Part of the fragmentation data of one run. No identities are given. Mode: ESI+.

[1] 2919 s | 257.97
{"mass_to_charge": [101.95, 116.94, 144.66, 150.80, 158.93, 173.20, 183.91, 195.92, 196.97, 198.93, 199.42, 202.94, 212.95, 214.92, 216.94, 218.94, 221.45, 221.94, 224.00, 227.93, 228.46, 234.92, 234.95, 235.95, 236.92, 236.95, 237.93, 238.05, 239.95, 247.44, 250.95, 251.96, 252.96, 253.43, 253.95, 254.96],
 "rel_int": [314, 314, 321, 300, 371, 300, 300, 335, 350, 564, 321, 307, 357, 635, 335, 300, 428, 371, 371, 300, 578, 335, 999, 328, 300, 400, 392, 378, 321, 450, 364, 364, 578, 350, 364, 307]}

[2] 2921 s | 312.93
{"mass_to_charge": [103.12, 106.80, 110.24, 149.07, 160.91, 168.96, 214.93, 215.88, 243.86, 251.91, 253.43, 258.90, 258.96, 259.04, 260.90, 261.93, 269.91, 271.62, 271.92, 274.36, 276.91, 277.90, 278.91, 281.08, 281.42, 282.68, 288.57, 288.90, 290.89, 293.93, 294.88, 294.92, 296.92, 300.90, 311.07, 312.93],
 "rel_int": [407, 364, 327, 290, 345, 339, 308, 432, 389, 339, 321, 321, 314, 308, 561, 376, 327, 376, 302, 382, 660, 364, 321, 302, 327, 333, 302, 290, 401, 314, 296, 999, 351, 376, 321, 950]}

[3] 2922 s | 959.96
{"mass_to_charge": [202.48, 293.85, 312.47, 381.76, 493.24, 543.24, 639.71, 699.97, 771.22, 775.64, 777.40, 777.96, 779.59, 791.53, 834.61, 846.65, 849.56, 853.65, 853.78, 861.50, 880.63, 885.69, 887.67, 902.58, 959.96, 960.07, 960.17],
 "rel_int": [44, 27, 244, 58, 44, 195, 178, 120, 107, 75, 44, 271, 75, 102, 107, 142, 129, 71, 222, 204, 80, 160, 249, 124, 999, 222, 173]}

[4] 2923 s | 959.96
{"mass_to_charge": [131.32, 173.45, 198.87, 316.54, 450.54, 652.02, 747.66, 780.72, 807.14, 820.91, 828.52, 839.09, 872.26, 878.51, 884.47, 889.05, 893.65, 905.38, 919.78, 922.58, 927.64, 935.54, 939.45, 947.02, 951.38, 951.76, 959.97, 960.12, 960.17],
 "rel_int": [26, 48, 117, 26, 61, 99, 125, 160, 177, 69, 121, 177, 108, 195, 156, 203, 108, 130, 143, 87, 151, 121, 121, 108, 104, 43, 999, 143, 190]}

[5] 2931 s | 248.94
{"mass_to_charge": [66.50, 88.32, 116.94, 120.37, 140.92, 144.00, 146.38, 149.91, 158.89, 167.91, 168.91, 170.92, 185.93, 196.43, 196.91, 200.95, 203.14, 203.93, 208.95, 211.43, 212.14, 212.45, 212.47, 214.43, 215.95, 224.45, 224.93, 225.95, 226.02, 226.93, 230.93, 232.94, 234.95, 236.85, 241.67, 247.05],
 "rel_int": [302, 378, 311, 386, 311, 311, 319, 311, 361, 395, 487, 302, 588, 361, 462, 999, 479, 336, 336, 495, 571, 512, 437, 453, 479, 353, 336, 336, 529, 386, 453, 369, 546, 311, 537, 445]}

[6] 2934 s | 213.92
{"mass_to_charge": [115.97, 125.99, 133.98, 134.94, 138.96, 142.99, 144.00, 151.93, 154.97, 155.46, 160.97, 161.96, 164.96, 174.43, 175.95, 176.91, 177.97, 179.95, 180.47, 180.94, 181.14, 183.94, 185.95, 187.95, 191.52, 191.94, 193.96, 194.96, 199.94, 200.95, 201.06, 201.44, 205.08, 206.97, 208.17, 209.96],
 "rel_int": [419, 598, 820, 865, 455, 500, 999, 401, 401, 428, 392, 410, 446, 490, 464, 535, 455, 482, 446, 437, 571, 571, 482, 518, 419, 500, 464, 490, 437, 767, 437, 410, 410, 437, 419, 642]}

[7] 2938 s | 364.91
{"mass_to_charge": [163.93, 204.86, 270.36, 273.38, 280.88, 285.31, 288.42, 290.91, 297.89, 302.91, 305.87, 305.94, 306.91, 315.07, 315.85, 316.40, 316.85, 318.90, 320.88, 321.33, 322.84, 323.86, 325.18, 325.90, 326.87, 329.38, 330.88, 331.11, 331.91, 333.89, 335.21, 337.89, 338.89, 347.88, 354.84, 364.91],
 "rel_int": [412, 394, 508, 631, 368, 359, 508, 386, 999, 508, 438, 438, 464, 350, 535, 482, 377, 359, 403, 359, 508, 579, 377, 438, 368, 394, 421, 386, 482, 447, 430, 508, 421, 464, 456, 412]}

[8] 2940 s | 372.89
{"mass_to_charge": [129.05, 164.10, 172.49, 194.91, 254.92, 259.88, 275.90, 285.96, 290.89, 290.97, 299.91, 304.39, 305.90, 307.90, 318.86, 320.87, 321.89, 323.36, 323.88, 327.87, 329.89, 330.87, 330.92, 334.44, 336.88, 338.88, 342.04, 342.39, 342.88, 351.37, 354.41, 354.89, 355.88, 357.87, 370.17, 372.91],
 "rel_int": [398, 462, 416, 453, 435, 370, 379, 527, 629, 426, 638, 407, 426, 398, 999, 527, 389, 546, 453, 379, 490, 407, 389, 574, 638, 407, 555, 426, 453, 472, 398, 897, 657, 435, 435, 962]}

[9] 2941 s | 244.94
{"mass_to_charge": [130.01, 132.95, 155.27, 162.00, 164.92, 180.13, 183.13, 184.93, 184.97, 187.44, 187.91, 196.45, 196.93, 198.93, 199.93, 203.91, 204.93, 205.45, 205.93, 207.14, 209.65, 209.93, 213.94, 221.44, 221.93, 222.99, 223.93, 224.98, 225.21, 226.01, 230.93, 231.43, 232.46, 234.95, 239.94, 244.94],
 "rel_int": [490, 370, 204, 389, 435, 139, 240, 296, 194, 407, 462, 370, 231, 592, 509, 481, 740, 611, 370, 398, 462, 342, 278, 444, 500, 407, 370, 398, 555, 389, 999, 481, 426, 342, 426, 462]}

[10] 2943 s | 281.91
{"mass_to_charge": [52.52, 119.95, 166.63, 197.92, 198.93, 201.95, 203.92, 214.42, 223.40, 224.42, 229.92, 233.96, 234.95, 238.95, 239.94, 242.03, 242.41, 244.30, 244.45, 244.94, 246.94, 249.15, 250.42, 257.43, 258.90, 260.90, 260.92, 261.42, 263.91, 264.91, 268.42, 269.38, 271.42, 271.92, 279.42, 280.26],
 "rel_int": [371, 433, 504, 530, 433, 354, 354, 495, 477, 345, 451, 495, 371, 416, 354, 318, 354, 318, 424, 327, 345, 380, 318, 469, 521, 442, 999, 354, 451, 389, 530, 354, 583, 451, 469, 380]}

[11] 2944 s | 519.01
{"mass_to_charge": [107.96, 238.09, 275.89, 310.87, 314.27, 318.93, 359.17, 379.83, 391.75, 391.80, 398.90, 406.95, 408.82, 410.33, 426.85, 427.67, 430.34, 432.31, 436.33, 437.34, 439.80, 441.78, 447.25, 447.82, 450.80, 461.31, 476.51, 481.80, 489.49, 498.49, 501.64, 503.78, 504.89, 507.50, 508.50, 509.99],
 "rel_int": [304, 275, 269, 257, 327, 240, 245, 263, 333, 210, 216, 210, 234, 234, 304, 327, 275, 228, 356, 304, 240, 269, 304, 251, 210, 304, 286, 263, 397, 999, 228, 245, 234, 269, 269, 397]}

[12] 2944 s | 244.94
{"mass_to_charge": [45.27, 142.84, 156.97, 157.04, 161.12, 171.12, 176.90, 184.94, 184.97, 191.92, 191.95, 193.96, 195.93, 196.03, 200.64, 201.96, 203.92, 203.97, 204.92, 208.93, 210.92, 214.46, 215.64, 216.59, 218.44, 221.45, 221.93, 222.93, 224.02, 230.93, 231.94, 236.44, 236.91, 239.95, 240.44, 244.95],
 "rel_int": [500, 403, 377, 333, 386, 464, 464, 377, 386, 456, 508, 605, 596, 464, 386, 552, 517, 377, 394, 421, 412, 464, 342, 412, 421, 473, 438, 438, 368, 999, 377, 526, 447, 526, 377, 438]}

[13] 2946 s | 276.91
{"mass_to_charge": [49.02, 103.60, 123.10, 174.89, 182.92, 191.96, 194.92, 195.92, 198.93, 199.94, 200.93, 208.43, 209.41, 216.94, 216.99, 218.94, 221.93, 224.93, 232.40, 234.95, 235.95, 236.95, 237.19, 243.42, 247.89, 249.94, 252.93, 252.96, 253.77, 253.96, 254.97, 257.97, 258.97, 260.44, 265.92, 267.93],
 "rel_int": [160, 164, 160, 174, 180, 164, 226, 170, 681, 295, 242, 160, 180, 839, 164, 249, 193, 177, 164, 999, 226, 213, 180, 170, 167, 167, 167, 246, 170, 187, 180, 269, 170, 174, 174, 197]}

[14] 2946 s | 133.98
{"mass_to_charge": [85.29, 90.92, 97.96, 111.53, 113.49, 115.97, 116.06, 116.43, 116.93, 117.68, 118.93, 122.10, 124.97, 126.97, 126.99, 133.98],
 "rel_int": [389, 275, 282, 343, 343, 381, 130, 305, 297, 359, 252, 183, 397, 465, 221, 999]}

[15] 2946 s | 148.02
{"mass_to_charge": [87.97, 90.68, 130.01, 130.97, 131.01, 133.98, 134.48, 135.49, 142.98, 143.49, 144.82, 146.12, 148.02],
 "rel_int": [340, 44, 999, 363, 333, 429, 126, 451, 481, 444, 96, 400, 407]}

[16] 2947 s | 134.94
{"mass_to_charge": [90.95, 97.96, 103.01, 107.04, 110.98, 113.50, 115.97, 116.93, 116.97, 117.93, 124.98, 125.48, 134.75, 134.78, 134.95, 135.03, 135.30],
 "rel_int": [264, 822, 999, 617, 822, 602, 896, 352, 822, 646, 749, 352, 279, 543, 558, 206, 749]}

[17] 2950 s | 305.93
{"mass_to_charge": [115.80, 119.51, 126.02, 198.94, 207.98, 209.87, 227.89, 228.88, 232.89, 235.95, 236.91, 237.88, 237.90, 245.89, 247.90, 249.93, 253.93, 257.90, 262.65, 263.90, 264.90, 264.91, 265.90, 268.41, 268.92, 274.43, 274.90, 281.91, 281.95, 282.92, 283.90, 285.94, 288.93, 295.41, 297.42, 301.89],
 "rel_int": [496, 251, 265, 300, 280, 335, 280, 342, 398, 307, 349, 272, 259, 314, 587, 349, 272, 342, 259, 999, 259, 363, 356, 280, 265, 356, 321, 272, 356, 280, 342, 328, 280, 286, 349, 335]}

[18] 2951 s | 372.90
{"mass_to_charge": [232.87, 246.89, 276.18, 281.90, 283.38, 293.91, 299.90, 305.56, 308.92, 311.41, 311.88, 318.88, 323.44, 324.90, 325.40, 330.38, 331.02, 332.35, 332.91, 333.89, 334.92, 336.87, 337.37, 337.89, 339.87, 341.25, 343.86, 344.90, 350.90, 351.39, 352.89, 354.89, 355.88, 364.63, 366.88, 372.89],
 "rel_int": [383, 333, 450, 308, 400, 308, 400, 333, 408, 325, 416, 391, 516, 425, 416, 491, 400, 416, 375, 375, 366, 425, 408, 358, 366, 483, 383, 316, 916, 500, 341, 999, 358, 483, 358, 558]}

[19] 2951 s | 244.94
{"mass_to_charge": [65.74, 95.75, 116.25, 140.91, 169.95, 180.63, 191.93, 195.40, 198.64, 200.65, 200.95, 201.24, 201.95, 203.91, 204.43, 205.08, 207.14, 208.94, 209.94, 212.43, 212.47, 212.92, 212.94, 213.42, 214.95, 214.97, 219.96, 221.93, 222.44, 230.94, 231.93, 232.97, 239.93, 240.43, 240.93, 244.94],
 "rel_int": [385, 491, 319, 426, 475, 508, 393, 540, 442, 344, 319, 426, 385, 360, 393, 328, 328, 369, 467, 483, 491, 336, 377, 377, 393, 442, 418, 410, 475, 999, 352, 410, 434, 991, 369, 328]}

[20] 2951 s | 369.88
{"mass_to_charge": [100.76, 190.94, 272.84, 278.40, 282.93, 283.34, 299.20, 302.41, 308.39, 308.99, 310.90, 314.20, 315.85, 318.87, 319.37, 319.87, 322.24, 322.87, 323.09, 324.90, 327.90, 329.08, 329.89, 331.92, 337.87, 337.90, 341.23, 341.29, 348.93, 349.37, 350.37, 351.37, 354.89, 358.24, 361.97, 367.28],
 "rel_int": [274, 408, 443, 324, 380, 338, 338, 281, 464, 239, 366, 338, 338, 295, 302, 310, 373, 302, 289, 232, 380, 274, 246, 302, 239, 260, 239, 239, 317, 331, 408, 338, 999, 289, 289, 246]}

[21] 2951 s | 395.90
{"mass_to_charge": [124.14, 136.06, 269.92, 275.86, 276.94, 283.88, 286.80, 297.94, 302.91, 318.36, 318.85, 323.03, 325.88, 330.39, 330.89, 330.92, 336.86, 336.89, 338.90, 345.57, 346.37, 346.83, 351.20, 353.38, 354.89, 355.90, 356.37, 359.85, 359.88, 363.03, 366.94, 369.87, 370.21, 377.90, 381.37, 395.91],
 "rel_int": [330, 385, 449, 477, 385, 330, 458, 348, 431, 321, 467, 522, 477, 394, 385, 412, 641, 522, 412, 412, 513, 394, 422, 550, 330, 504, 348, 385, 339, 568, 458, 339, 522, 999, 385, 339]}

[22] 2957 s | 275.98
{"mass_to_charge": [70.65, 79.82, 111.05, 121.08, 122.21, 134.95, 145.62, 149.91, 175.35, 175.62, 186.42, 197.98, 198.93, 199.93, 209.58, 213.92, 216.94, 229.21, 230.91, 232.44, 232.92, 234.64, 234.95, 235.95, 236.94, 240.95, 243.93, 251.92, 252.92, 252.94, 252.97, 257.97, 265.91, 270.94, 271.93, 275.97],
 "rel_int": [114, 117, 117, 155, 140, 124, 129, 119, 142, 122, 122, 122, 586, 122, 117, 145, 497, 137, 145, 124, 119, 145, 999, 208, 284, 129, 117, 155, 145, 132, 119, 140, 140, 119, 170, 119]}

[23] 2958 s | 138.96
{"mass_to_charge": [49.15, 88.46, 93.54, 98.47, 121.97, 125.97, 126.98, 128.03, 129.01],
 "rel_int": [455, 999, 170, 419, 285, 277, 321, 571, 482]}

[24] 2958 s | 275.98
{"mass_to_charge": [98.31, 133.03, 134.94, 142.01, 162.38, 164.24, 179.94, 183.93, 186.93, 187.38, 194.92, 195.92, 198.93, 198.97, 199.94, 200.93, 214.92, 215.94, 216.94, 217.94, 222.94, 231.28, 234.95, 235.95, 236.95, 244.41, 248.94, 250.61, 252.96, 253.55, 254.93, 257.97, 261.95, 269.64, 271.92, 275.98],
 "rel_int": [120, 91, 126, 89, 116, 99, 89, 95, 118, 99, 101, 97, 207, 118, 103, 135, 99, 116, 580, 91, 108, 127, 999, 150, 209, 97, 95, 103, 137, 99, 105, 114, 127, 93, 95, 114]}

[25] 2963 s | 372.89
{"mass_to_charge": [93.95, 134.94, 198.96, 202.05, 205.54, 212.41, 248.97, 252.17, 272.90, 286.92, 288.87, 294.93, 297.40, 307.88, 308.34, 309.37, 318.78, 318.86, 320.90, 326.37, 329.39, 330.39, 330.86, 330.90, 346.87, 348.22, 348.87, 349.24, 352.91, 354.89, 355.06, 355.87, 357.87, 369.88, 371.35, 372.89],
 "rel_int": [365, 306, 306, 321, 255, 379, 270, 299, 343, 314, 372, 262, 467, 314, 350, 292, 284, 270, 474, 438, 343, 379, 394, 270, 496, 408, 357, 248, 343, 999, 350, 547, 284, 299, 255, 620]}

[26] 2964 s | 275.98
{"mass_to_charge": [49.02, 58.65, 142.91, 152.95, 156.98, 167.93, 168.92, 177.68, 180.95, 183.91, 184.94, 189.23, 192.95, 198.93, 198.96, 200.94, 212.43, 213.92, 214.06, 214.93, 216.94, 222.38, 230.93, 231.94, 234.95, 235.98, 236.95, 237.91, 241.11, 242.92, 247.28, 247.92, 252.97, 253.53, 257.97, 260.41],
 "rel_int": [169, 191, 180, 298, 198, 257, 198, 187, 444, 301, 165, 169, 184, 470, 301, 165, 235, 257, 191, 162, 235, 162, 191, 213, 999, 184, 184, 184, 173, 180, 250, 228, 257, 224, 496, 173]}

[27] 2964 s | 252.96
{"mass_to_charge": [55.00, 73.09, 75.01, 113.00, 117.44, 180.92, 183.91, 183.93, 185.91, 191.93, 193.92, 195.91, 198.04, 198.92, 201.93, 207.08, 210.42, 212.92, 212.94, 213.93, 216.94, 217.44, 217.93, 221.92, 223.90, 225.90, 230.91, 230.94, 234.45, 234.95, 235.95, 236.95, 237.55, 242.93, 248.92, 252.96],
 "rel_int": [148, 167, 145, 136, 167, 162, 133, 176, 193, 131, 131, 139, 136, 352, 145, 156, 207, 150, 165, 238, 599, 148, 190, 185, 156, 133, 145, 312, 148, 999, 301, 185, 128, 162, 133, 471]}

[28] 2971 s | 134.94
{"mass_to_charge": [106.96, 110.53, 115.94, 115.97, 115.99, 116.93, 118.92, 123.54, 126.97, 134.97, 135.17],
 "rel_int": [999, 787, 833, 727, 212, 742, 651, 681, 787, 696, 469]}

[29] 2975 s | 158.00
{"mass_to_charge": [51.89, 55.25, 85.91, 88.95, 99.96, 106.36, 106.97, 106.99, 107.46, 107.52, 107.73, 110.48, 115.97, 116.06, 116.51, 119.11, 124.97, 125.97, 125.98, 126.47, 132.04, 133.98, 134.01, 134.21, 134.36, 134.48, 134.51, 134.87, 134.95, 134.97, 135.95, 136.90, 142.98, 144.02, 144.29, 145.49],
 "rel_int": [165, 221, 337, 343, 233, 337, 705, 313, 221, 276, 80, 288, 349, 74, 110, 92, 331, 245, 86, 368, 368, 999, 270, 178, 129, 362, 172, 153, 313, 355, 313, 147, 784, 92, 98, 165]}

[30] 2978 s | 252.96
{"mass_to_charge": [48.79, 148.39, 154.96, 157.49, 169.92, 172.96, 176.90, 179.94, 180.29, 180.92, 183.91, 183.92, 186.40, 198.92, 200.43, 202.94, 204.91, 206.91, 210.93, 211.94, 212.92, 213.93, 214.40, 216.94, 217.94, 221.44, 227.98, 230.01, 232.00, 232.93, 234.95, 236.94, 236.96, 239.93, 248.95, 252.95],
 "rel_int": [209, 179, 192, 185, 199, 179, 185, 220, 199, 350, 206, 189, 192, 419, 223, 189, 189, 220, 192, 192, 185, 460, 203, 481, 378, 179, 185, 199, 182, 199, 999, 244, 292, 398, 247, 415]}

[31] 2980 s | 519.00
{"mass_to_charge": [96.21, 148.99, 349.90, 356.01, 378.66, 398.84, 417.85, 425.80, 427.80, 433.93, 442.49, 443.65, 447.89, 451.50, 457.78, 458.50, 460.50, 465.78, 472.83, 480.48, 491.96, 492.11, 493.30, 495.81, 495.84, 498.49, 498.53, 498.59, 498.80, 498.99, 502.07, 503.35, 507.49, 507.97, 508.50, 510.00],
 "rel_int": [370, 218, 403, 387, 201, 282, 266, 218, 226, 234, 411, 354, 250, 322, 306, 306, 210, 403, 250, 459, 314, 330, 282, 379, 411, 999, 411, 491, 387, 354, 379, 459, 749, 387, 395, 306]}

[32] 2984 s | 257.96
{"mass_to_charge": [112.61, 124.98, 141.02, 158.93, 162.69, 175.93, 182.98, 193.94, 194.44, 196.92, 199.93, 200.92, 200.95, 205.09, 205.92, 210.94, 211.95, 212.92, 214.96, 216.93, 217.93, 219.94, 226.12, 227.92, 230.43, 231.96, 232.93, 234.92, 234.94, 236.94, 243.94, 250.92, 252.96, 254.95, 256.25, 257.96],
 "rel_int": [240, 329, 228, 291, 278, 253, 240, 322, 259, 253, 247, 582, 493, 240, 316, 461, 291, 285, 253, 259, 310, 360, 247, 234, 291, 341, 291, 278, 999, 512, 247, 266, 430, 285, 303, 253]}

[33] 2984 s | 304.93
{"mass_to_charge": [104.87, 143.42, 152.96, 161.82, 169.08, 180.86, 195.99, 198.94, 207.98, 209.88, 227.88, 228.88, 231.89, 237.87, 243.91, 245.89, 246.93, 259.16, 260.95, 263.14, 263.90, 264.91, 265.90, 271.41, 281.91, 282.91, 283.90, 286.92, 287.22, 290.90, 292.90, 294.41, 299.90, 303.24, 304.93, 305.26],
 "rel_int": [285, 315, 360, 300, 308, 315, 293, 481, 285, 308, 999, 300, 330, 473, 338, 526, 338, 330, 308, 315, 315, 315, 346, 338, 714, 579, 315, 315, 323, 346, 481, 330, 466, 360, 563, 293]}

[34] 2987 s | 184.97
{"mass_to_charge": [79.73, 97.97, 106.96, 107.47, 113.96, 115.97, 118.06, 122.34, 122.48, 124.97, 125.45, 125.48, 126.97, 133.98, 134.48, 134.97, 135.95, 135.97, 136.95, 141.00, 141.96, 142.98, 143.48, 143.96, 143.99, 145.04, 146.99, 156.96, 162.00, 163.10, 163.95, 165.01, 166.96, 172.97, 175.98, 184.95],
 "rel_int": [180, 470, 285, 255, 245, 485, 235, 215, 200, 539, 175, 275, 225, 999, 310, 215, 185, 230, 215, 170, 210, 674, 295, 220, 185, 140, 195, 180, 205, 185, 175, 225, 230, 415, 185, 190]}

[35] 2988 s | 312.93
{"mass_to_charge": [71.54, 108.97, 145.09, 154.14, 172.07, 197.08, 213.35, 226.62, 243.90, 252.93, 254.44, 254.91, 258.91, 260.54, 269.91, 269.92, 272.88, 273.89, 276.91, 277.90, 282.88, 284.39, 291.90, 292.89, 294.77, 294.90, 294.93, 295.91, 295.94, 296.86, 298.91, 299.90, 309.42, 312.92, 312.96],
 "rel_int": [43, 43, 43, 43, 316, 273, 237, 309, 259, 374, 302, 216, 956, 122, 374, 323, 244, 367, 309, 288, 251, 288, 316, 288, 129, 331, 999, 223, 244, 288, 331, 309, 410, 230, 165]}

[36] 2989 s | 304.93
{"mass_to_charge": [46.16, 54.31, 109.25, 121.06, 122.17, 220.45, 225.89, 227.88, 230.75, 234.36, 237.88, 237.91, 239.87, 245.90, 247.90, 248.94, 250.90, 253.91, 255.88, 261.92, 263.90, 265.91, 268.90, 269.93, 270.93, 272.93, 279.43, 281.92, 282.90, 283.96, 286.92, 290.40, 291.40, 302.91, 304.93, 305.22],
 "rel_int": [206, 152, 140, 164, 140, 201, 144, 255, 234, 177, 321, 169, 173, 358, 160, 148, 173, 173, 193, 210, 999, 181, 136, 271, 275, 173, 144, 473, 152, 201, 333, 144, 148, 238, 222, 152]}

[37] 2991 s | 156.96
{"mass_to_charge": [65.87, 67.16, 85.45, 88.48, 97.96, 106.97, 106.99, 113.97, 115.97, 115.99, 117.31, 117.93, 124.97, 125.98, 129.61, 133.98, 134.07, 134.48, 134.94, 134.98, 136.48, 137.96, 138.90, 138.95, 142.99, 145.49, 151.99, 152.96, 154.49],
 "rel_int": [243, 113, 103, 319, 270, 621, 167, 178, 243, 335, 86, 189, 335, 302, 32, 999, 205, 189, 275, 297, 286, 330, 286, 216, 642, 292, 319, 178, 173]}

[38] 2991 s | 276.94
{"mass_to_charge": [52.79, 68.08, 97.90, 133.91, 140.45, 152.95, 165.91, 180.96, 185.88, 193.91, 198.92, 199.93, 201.93, 203.94, 212.92, 213.90, 213.93, 214.93, 215.47, 216.94, 216.96, 218.94, 219.52, 224.89, 225.70, 230.93, 234.96, 235.94, 236.90, 236.93, 236.95, 248.94, 252.96, 254.95, 257.96, 270.95],
 "rel_int": [242, 242, 267, 356, 223, 235, 261, 293, 235, 299, 636, 216, 350, 235, 261, 286, 299, 331, 197, 509, 248, 261, 216, 299, 312, 280, 999, 204, 325, 216, 242, 350, 617, 337, 235, 458]}

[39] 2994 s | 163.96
{"mass_to_charge": [88.96, 97.95, 106.96, 115.97, 121.97, 124.97, 130.04, 133.98, 134.53, 134.94, 137.45, 139.98, 142.99, 143.48, 144.18, 154.49, 163.95],
 "rel_int": [487, 462, 336, 529, 252, 999, 462, 932, 462, 386, 395, 378, 991, 546, 151, 437, 411]}

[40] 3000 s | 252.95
{"mass_to_charge": [64.22, 66.65, 97.55, 115.09, 132.90, 143.48, 162.78, 167.92, 169.01, 176.29, 177.99, 185.93, 191.94, 195.91, 197.44, 198.21, 198.92, 199.94, 202.87, 213.92, 216.93, 216.97, 217.93, 218.94, 224.92, 230.00, 234.94, 235.84, 235.94, 236.79, 236.94, 236.97, 248.45, 249.92, 250.94, 252.95],
 "rel_int": [275, 359, 233, 287, 293, 281, 227, 215, 245, 281, 383, 221, 263, 449, 239, 251, 664, 233, 311, 586, 473, 227, 233, 275, 269, 227, 838, 233, 281, 257, 371, 461, 263, 329, 233, 999]}

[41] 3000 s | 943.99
{"mass_to_charge": [308.86, 393.03, 465.77, 476.71, 619.91, 653.76, 661.13, 694.73, 732.73, 733.69, 751.94, 758.73, 796.79, 799.66, 800.52, 860.61, 862.58, 887.12, 903.02, 922.01, 927.34, 936.43, 941.82, 943.88, 943.99, 944.10, 944.17],
 "rel_int": [64, 13, 55, 13, 40, 34, 21, 81, 68, 53, 66, 28, 36, 62, 106, 78, 59, 87, 15, 49, 110, 36, 34, 78, 999, 59, 51]}

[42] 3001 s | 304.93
{"mass_to_charge": [48.00, 126.73, 171.12, 183.62, 195.43, 198.90, 201.05, 208.94, 209.88, 220.86, 227.89, 228.88, 232.90, 237.88, 238.88, 243.90, 245.89, 245.93, 246.89, 246.91, 251.92, 254.43, 261.92, 263.43, 263.90, 265.91, 268.91, 271.91, 281.91, 282.91, 282.94, 285.28, 286.94, 293.41, 303.20, 304.94],
 "rel_int": [168, 168, 212, 203, 181, 217, 146, 181, 265, 133, 318, 177, 208, 217, 221, 146, 482, 168, 141, 146, 234, 314, 239, 141, 999, 181, 212, 265, 354, 181, 146, 199, 208, 155, 159, 164]}

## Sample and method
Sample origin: Mus musculus
Acquired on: maXis
Study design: Mass spectrometry of mouse samples from a maternal immune stimulation model of autism. Samples cover feces, intestine, cecum, brain and serum, plus plant feed and control runs.
This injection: material: intestine
Data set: Autism MIA mouse model 20140808
